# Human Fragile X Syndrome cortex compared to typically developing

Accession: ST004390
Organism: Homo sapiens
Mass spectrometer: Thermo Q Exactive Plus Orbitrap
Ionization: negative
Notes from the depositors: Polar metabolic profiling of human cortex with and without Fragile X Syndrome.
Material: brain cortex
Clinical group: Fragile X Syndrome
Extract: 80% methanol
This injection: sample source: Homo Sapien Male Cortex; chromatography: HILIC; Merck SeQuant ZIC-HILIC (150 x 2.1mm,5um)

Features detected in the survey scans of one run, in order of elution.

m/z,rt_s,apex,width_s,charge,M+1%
309.506,606,3.7e4,17,-,-
219.036,607,1.8e5,19,-,-
283.030,607,1.6e5,14,-,-
361.007,607,1.5e5,13,-,-
742.069,607,7.4e4,23,-,-
587.030,607,7.3e4,9,-,-
444.091,607,6.9e4,11,-,-
473.082,607,6.0e4,14,-,-
221.012,607,6.0e4,11,-,-
463.032,607,5.6e4,4,-,-
83.012,607,5.0e4,11,-,-
127.050,607,4.6e4,16,-,-
555.155,607,4.5e4,9,-,-
236.909,607,3.4e4,12,-,-
479.038,607,3.2e4,6,-,-
465.150,607,3.2e4,14,-,-
576.091,608,2.0e5,11,-,-
285.086,608,1.1e5,15,-,-
373.035,608,9.8e4,11,-,-
531.087,608,5.7e4,13,-,-
440.028,608,5.1e4,20,-,-
668.148,608,4.9e4,10,-,-
394.067,609,2.4e5,13,-,-
241.083,609,1.2e5,24,-,-
225.061,609,1.1e5,14,-,-
182.045,609,1.0e5,24,-,-
292.097,609,8.4e4,11,-,-
445.083,609,5.4e4,10,-,-
503.093,609,4.9e4,9,-,-
289.115,609,4.6e4,16,-,-
485.098,609,3.9e4,15,-,-
528.181,609,3.7e4,9,-,-
418.961,609,3.1e4,13,-,-
396.067,609,1.3e5,14,1,32
389.043,609,8.9e4,16,-,-
623.135,609,7.7e4,13,-,-
323.079,609,7.4e4,15,-,-
285.094,609,4.7e4,6,-,-
155.045,610,8.7e4,23,-,-
75.771,610,8.2e4,21,-,-
302.011,610,6.7e4,26,-,-
282.034,610,5.3e4,14,-,-
238.127,610,4.3e4,6,-,-
71.268,610,4.0e4,23,-,-
414.977,610,3.3e4,13,-,-
461.027,611,3.4e5,22,1,18
303.065,611,2.3e5,21,-,-
364.055,611,7.8e4,16,-,-
332.110,611,5.6e4,39,-,-
114.055,612,2.5e5,125,-,-
303.069,612,2.2e5,20,-,-
425.006,612,1.6e5,20,-,-
523.058,612,1.1e5,22,-,-
345.040,612,8.9e4,19,-,-
306.091,612,8.2e4,13,-,-
203.103,612,6.5e4,13,-,-
166.974,612,6.0e4,26,-,-
303.055,612,5.2e4,20,-,-
406.183,612,5.2e4,16,-,-
148.043,612,4.4e4,6,-,-
620.021,612,3.2e4,26,-,-
226.035,612,2.3e5,24,-,-
629.275,612,1.9e5,26,1,31
381.061,612,5.2e4,27,-,-
577.094,612,4.8e4,11,-,-
644.294,612,3.7e4,17,-,-
152.985,613,2.3e5,20,-,-
262.963,613,8.9e4,17,-,-
460.028,613,5.7e4,19,-,-
303.050,613,4.8e4,10,-,-
482.010,613,5.8e4,17,-,-
302.912,613,4.7e4,23,-,-
282.085,613,4.7e4,18,-,-
303.112,613,4.7e4,9,-,-
303.140,613,4.0e4,14,-,-
303.032,613,3.7e4,13,-,-
306.113,615,2.6e5,17,1,15
180.521,615,9.9e4,14,-,-
666.142,615,9.8e4,19,1,36
182.996,615,5.0e4,6,-,-
502.984,615,4.8e4,22,-,-
615.260,615,1.9e5,23,1,33
536.069,615,1.0e5,19,1,20
384.033,615,7.2e4,19,-,-
481.050,615,3.3e4,16,-,-
356.387,615,3.2e4,13,-,-
129.091,616,1.7e5,68,-,-
89.020,616,4.7e4,9,-,-
156.066,616,3.6e4,22,-,-
213.143,616,3.6e4,63,-,-
643.291,616,8.4e4,28,-,-
601.244,617,7.2e4,26,-,-
121.518,617,3.6e4,10,-,-
622.081,618,8.7e4,14,-,-
565.118,619,9.2e4,24,-,-
80.964,619,6.7e4,6,-,-
108.037,619,3.2e4,9,-,-
350.103,619,2.4e5,22,1,16
304.062,619,1.3e5,22,-,-
151.037,620,2.3e5,19,-,-
107.035,620,1.9e5,6,-,-
685.111,620,1.1e5,13,1,26
200.056,620,8.0e4,23,-,-
121.050,620,5.4e4,9,-,-
148.051,620,5.4e4,4,-,-
81.044,620,4.7e4,6,-,-
123.055,620,4.0e4,10,-,-
131.070,620,3.6e4,52,-,-
285.052,620,3.5e4,10,-,-
124.050,620,3.4e4,6,-,-
459.066,620,3.2e4,20,-,-
100.039,620,3.2e4,46,-,-
427.075,621,3.5e5,20,1,16
447.063,621,1.3e5,22,1,24
121.028,622,3.1e5,58,1,10
130.032,622,2.5e5,17,-,-
241.059,622,8.5e4,20,-,-
162.957,622,5.9e4,79,-,-
244.046,622,5.1e4,24,-,-
495.111,622,4.7e4,20,-,-
482.996,622,4.7e4,17,-,-
173.117,622,3.6e4,175,-,-
623.082,622,3.3e4,16,-,-
325.065,622,2.2e5,23,-,-
535.085,622,1.1e5,23,2,41
481.001,622,1.1e5,17,-,-
545.042,622,3.8e4,22,-,-
569.239,623,8.0e4,20,1,36
491.082,623,5.5e4,19,-,-
220.178,623,3.9e4,23,-,-
629.157,623,3.7e4,12,-,-
585.096,624,6.1e4,13,-,-
115.075,625,2.6e5,88,-,-
423.042,625,8.9e4,17,1,23
332.021,625,7.3e4,21,-,-
445.014,625,6.8e4,27,-,-
131.034,626,6.4e4,38,-,-
148.043,626,4.0e4,9,-,-
535.118,628,4.4e4,17,1,27
297.071,629,4.2e4,11,-,-
257.078,629,3.6e4,19,-,-
360.971,632,3.7e4,13,-,-
220.899,632,3.4e4,10,-,-
262.994,632,3.2e4,10,-,-
393.109,633,7.0e4,16,-,-
201.135,633,6.3e4,20,-,-
198.954,633,4.1e4,48,-,-
501.042,634,8.2e4,17,1,17
549.098,634,3.3e4,17,1,21
471.066,635,1.2e5,12,-,-
110.999,635,3.6e4,184,-,-
216.916,635,3.2e4,18,-,-
116.070,636,3.2e5,16,-,-
260.078,636,2.4e5,13,1,11
423.091,636,3.4e4,13,-,-
242.067,637,1.6e5,13,1,13
341.109,637,4.3e4,42,-,-
202.943,638,4.4e4,26,-,-
150.066,638,3.5e4,10,-,-
318.989,638,1.0e5,16,1,9
519.053,639,2.8e5,13,1,13
234.914,639,1.5e5,31,-,-
378.981,639,1.1e5,35,-,-
398.956,639,6.6e4,16,1,10
304.079,639,6.4e4,26,-,-
80.964,639,5.8e4,7,-,-
149.008,639,4.9e4,20,-,-
130.040,639,4.6e4,6,-,-
476.959,639,3.9e4,18,-,-
148.963,639,3.8e4,6,-,-
492.955,639,3.6e4,12,-,-
338.002,639,3.4e4,13,-,-
338.067,640,1.0e5,16,-,-
414.977,641,1.2e5,16,-,-
252.924,641,9.4e4,30,-,-
312.891,641,7.6e4,29,-,-
118.997,641,4.0e4,28,-,-
196.928,641,3.6e4,35,-,-
427.005,641,3.6e4,16,-,-
281.004,641,1.3e5,16,-,-
90.970,642,1.2e5,59,-,-
209.030,644,1.6e5,31,-,-
353.005,644,1.1e5,19,1,14
143.034,644,1.1e5,23,-,-
148.963,644,5.0e4,7,-,-
309.009,644,4.6e4,31,-,-
390.982,644,4.1e4,27,-,-
871.176,644,3.3e4,10,-,-
187.024,645,2.2e5,25,1,8
318.094,645,7.5e4,22,1,13
237.027,645,6.5e4,15,-,-
259.011,645,6.1e4,12,-,-
175.043,645,3.6e4,25,-,-
505.062,645,3.2e4,16,-,-
114.018,645,3.2e4,48,-,-
156.935,647,7.2e4,20,-,-
80.964,647,6.5e4,7,-,-
244.952,647,1.8e5,19,-,-
375.116,647,3.7e4,21,-,-
165.040,648,3.0e5,26,-,-
226.942,648,1.5e5,48,-,-
154.946,648,1.1e5,39,-,-
306.067,648,6.8e4,16,2,22
99.044,648,6.5e4,22,-,-
218.012,648,5.6e4,16,-,-
731.100,648,4.5e4,20,-,-
312.008,648,3.3e4,23,-,-
238.019,648,3.5e4,16,-,-
322.930,649,1.1e5,19,-,-
246.062,649,1.1e5,15,1,12
228.051,649,5.8e4,15,-,-
148.043,649,3.4e4,15,-,-
667.065,650,8.8e4,23,1,50
348.105,650,4.8e4,23,-,-
111.008,651,2.8e5,7,-,-
148.963,651,4.6e4,9,-,-
753.081,651,3.4e4,16,-,-
649.100,651,4.9e4,17,1,25
588.076,652,3.2e5,16,-,-
313.004,652,9.1e4,25,-,-
655.111,652,6.8e4,18,-,-
176.941,652,4.8e4,42,-,-
669.061,652,4.6e4,23,-,-
199.969,652,4.2e4,16,-,-
158.943,652,3.9e4,19,-,-
186.114,652,3.4e4,87,-,-
243.062,653,3.2e5,16,1,14
293.534,653,5.3e4,15,2,23
185.056,654,4.1e4,15,-,-
259.013,654,1.6e5,18,-,-
302.065,655,1.1e5,16,-,-
589.079,655,6.7e4,18,-,-
275.018,656,2.0e5,18,-,-
554.124,656,4.8e4,16,1,28
113.034,657,1.2e5,19,-,-
130.040,657,5.4e4,12,-,-
157.051,657,4.9e4,13,-,-
121.051,657,4.8e4,15,-,-
131.035,657,4.8e4,6,-,-
134.035,657,4.4e4,13,-,-
202.072,657,3.9e4,15,-,-
273.002,657,3.7e4,13,-,-
162.066,657,3.2e4,12,-,-
88.987,658,1.7e5,18,-,-
293.045,658,1.4e5,20,1,12
121.040,658,1.4e5,12,-,-
288.950,658,6.5e4,13,-,-
464.000,658,6.5e4,19,-,-
709.118,658,4.7e4,20,-,-
140.965,658,3.7e4,16,-,-
210.972,660,4.0e4,20,-,-
355.088,660,6.9e4,16,1,14
87.007,661,1.9e5,6,-,-
264.952,661,1.0e5,32,-,-
191.010,661,9.4e4,7,-,-
252.915,663,1.9e5,23,-,-
348.903,663,7.0e4,13,1,28
345.025,663,6.7e4,10,1,9
463.986,663,5.5e4,19,1,25
453.056,663,3.9e4,9,-,-
85.028,664,2.0e5,12,-,-
194.936,664,1.1e5,26,-,-
175.024,664,1.0e5,6,-,-
401.051,664,7.3e4,6,1,9
404.044,664,6.4e4,26,1,17
132.867,664,5.6e4,6,-,-
270.926,664,4.6e4,27,-,-
356.990,664,4.1e4,13,-,-
188.056,664,3.7e4,18,-,-
285.073,664,5.3e4,3,-,-
561.967,666,6.0e4,13,-,-
118.040,666,5.2e4,18,-,-
358.055,666,3.8e4,28,-,-
330.892,666,4.3e4,12,1,21
118.941,667,2.8e5,10,-,-
87.007,667,2.5e5,6,-,-
191.010,667,1.1e5,13,-,-
96.955,667,7.0e4,10,-,-
191.031,667,5.2e4,12,-,-
113.060,667,3.2e4,6,-,-
539.985,669,6.5e4,14,-,-
85.028,670,3.0e5,6,-,-
175.936,670,3.3e4,20,-,-
143.107,671,2.7e5,13,-,-
193.023,671,2.6e5,26,-,-
196.923,671,2.0e5,12,-,-
121.040,671,1.4e5,76,-,-
216.918,671,1.1e5,25,-,-
136.939,671,1.0e5,22,-,-
97.958,671,8.9e4,18,-,-
232.883,671,7.9e4,16,-,-
288.987,671,7.0e4,12,-,-
121.051,671,6.7e4,10,-,-
254.904,671,6.3e4,20,-,-
236.893,671,4.9e4,20,-,-
176.916,671,4.7e4,12,-,-
199.097,671,3.6e4,85,-,-
126.055,671,3.6e4,165,-,-
723.156,671,3.2e4,15,-,-
625.187,672,3.1e5,20,1,23
314.864,672,6.8e4,11,-,-
115.075,673,2.9e5,19,-,-
79.956,673,1.4e5,20,-,-
293.997,673,1.4e5,22,-,-
336.859,673,8.6e4,13,-,-
148.051,673,4.7e4,6,-,-
196.931,673,4.0e4,10,-,-
236.884,673,3.5e4,12,-,-
126.988,673,3.5e4,18,-,-
212.989,674,7.1e4,20,-,-
238.891,674,4.6e4,7,-,-
314.874,674,3.3e4,16,-,-
238.879,674,3.2e4,17,-,-
87.007,676,2.7e5,13,-,-
87.044,676,1.3e5,289,-,-
218.905,676,7.6e4,18,-,-
158.934,676,6.6e4,23,-,-
134.915,676,5.0e4,23,-,-
310.969,676,3.4e4,18,-,-
123.044,677,2.0e5,20,-,-
145.051,677,9.1e4,13,-,-
136.051,677,5.6e4,10,-,-
336.868,677,4.4e4,19,-,-
147.067,677,4.1e4,9,-,-
189.078,677,3.2e4,9,-,-
371.975,677,1.2e5,23,-,-
176.932,679,5.5e4,25,-,-
301.531,679,4.9e4,16,-,-
369.000,679,4.8e4,23,-,-
152.917,679,4.2e4,20,-,-
450.949,680,6.9e4,24,1,22
148.043,680,3.7e4,22,-,-
126.091,680,3.1e4,19,-,-
143.107,682,2.7e5,15,-,-
129.091,682,1.9e5,153,-,-
462.067,682,1.3e5,19,-,-
206.038,682,3.6e4,13,-,-
206.163,682,3.4e4,79,-,-
238.888,682,3.2e4,8,-,-
525.020,683,3.7e4,16,1,14
230.530,685,9.4e4,18,-,-
421.076,685,4.2e4,15,-,-
164.115,685,3.5e4,83,-,-
259.013,685,1.3e5,16,-,-
312.892,685,4.0e4,22,-,-
174.946,686,1.9e5,70,-,-
90.970,686,1.4e5,53,-,-
146.045,686,1.3e5,89,-,-
130.050,686,9.0e4,89,-,-
175.024,686,8.9e4,12,-,-
114.018,686,4.2e4,42,-,-
354.062,686,3.8e4,12,-,-
285.073,686,3.2e4,4,-,-
132.029,687,6.8e4,42,-,-
626.054,687,4.5e4,16,-,-
432.126,688,1.4e5,13,1,15
74.992,689,1.4e5,90,-,-
234.914,689,9.8e4,47,-,-
252.924,689,6.3e4,42,-,-
89.020,689,5.0e4,22,-,-
152.926,689,4.3e4,60,-,-
194.946,689,4.2e4,45,-,-
121.028,690,3.0e5,6,-,-
216.135,690,1.8e5,22,-,-
220.899,690,3.8e4,9,-,-
216.928,692,7.6e4,67,-,-
137.060,693,4.2e4,70,-,-
131.081,695,3.1e5,19,-,-
109.040,695,2.9e5,19,-,-
132.056,695,2.7e5,19,-,-
145.051,695,2.1e5,13,-,-
148.051,695,1.5e5,16,-,-
91.029,695,1.4e5,12,-,-
131.035,695,1.1e5,6,-,-
120.056,695,1.1e5,20,-,-
130.040,695,1.1e5,12,-,-
121.051,695,1.1e5,12,-,-
134.035,695,1.0e5,16,-,-
105.045,695,9.3e4,20,-,-
92.024,695,7.8e4,16,-,-
133.051,695,7.2e4,20,-,-
162.066,695,5.3e4,22,-,-
160.051,695,5.1e4,9,-,-
95.024,695,4.7e4,28,-,-
124.050,695,4.7e4,26,-,-
81.044,695,4.5e4,16,-,-
144.056,695,3.9e4,12,-,-
125.035,695,3.6e4,23,-,-
146.071,695,3.6e4,20,-,-
83.024,696,1.8e5,16,-,-
136.051,696,1.2e5,16,-,-
122.035,696,1.2e5,19,-,-
118.040,696,1.2e5,16,-,-
157.051,696,1.1e5,12,-,-
147.067,696,9.6e4,7,-,-
175.062,696,7.4e4,17,-,-
110.035,696,7.1e4,7,-,-
107.024,696,6.9e4,10,-,-
186.078,696,6.6e4,17,-,-
150.066,696,6.6e4,22,-,-
